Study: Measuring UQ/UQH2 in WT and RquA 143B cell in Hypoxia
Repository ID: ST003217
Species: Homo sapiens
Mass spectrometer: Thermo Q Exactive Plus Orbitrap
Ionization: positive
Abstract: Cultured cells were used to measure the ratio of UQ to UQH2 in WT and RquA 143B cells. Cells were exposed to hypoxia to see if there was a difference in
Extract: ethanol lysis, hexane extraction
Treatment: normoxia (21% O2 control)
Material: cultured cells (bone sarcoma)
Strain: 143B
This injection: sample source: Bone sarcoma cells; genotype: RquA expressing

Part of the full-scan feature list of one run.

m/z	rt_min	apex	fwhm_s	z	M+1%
685.435	0.02	4.5e4	1	-	-
886.547	0.02	3.9e4	2	-	-
886.534	0.04	4.4e4	6	-	-
738.522	0.04	4.3e4	2	-	-
738.500	0.04	4.6e4	2	-	-
840.639	0.05	7.7e4	2	-	-
829.702	0.06	3.9e4	3	-	-
685.434	0.06	7.1e4	1	-	-
602.521	0.07	5.7e4	13	-	-
852.672	0.07	4.6e4	3	-	-
604.535	0.07	3.6e4	2	-	-
828.667	0.08	4.8e4	3	-	-
738.510	0.10	5.2e4	2	-	-
852.697	0.10	5.0e4	7	-	-
610.598	0.10	5.0e4	3	-	-
803.651	0.11	5.5e4	1	-	-
610.610	0.12	3.5e4	1	1	46
859.523	0.13	3.5e4	2	-	-
829.705	0.13	3.7e4	1	-	-
840.639	0.13	8.0e4	2	-	-
760.469	0.14	4.1e4	6	-	-
844.614	0.14	4.0e4	2	-	-
829.698	0.14	3.9e4	3	-	-
826.681	0.14	9.3e4	12	-	-
738.516	0.14	5.6e4	3	-	-
826.531	0.15	3.4e4	3	-	-
828.668	0.15	5.1e4	3	-	-
833.593	0.15	3.6e4	6	-	-
764.519	0.16	5.3e4	1	-	-
647.458	0.16	1.9e5	1	-	-
846.633	0.16	4.0e4	9	1	60
863.629	0.17	4.2e4	1	-	-
843.672	0.17	1.1e5	10	-	-
791.648	0.17	1.4e5	1	-	-
729.512	0.18	8.8e4	3	-	-
860.641	0.18	5.6e4	9	-	-
863.663	0.18	5.7e4	2	-	-
803.652	0.18	5.4e4	3	-	-
876.550	0.18	3.6e4	8	-	-
648.477	0.18	3.7e4	9	-	-
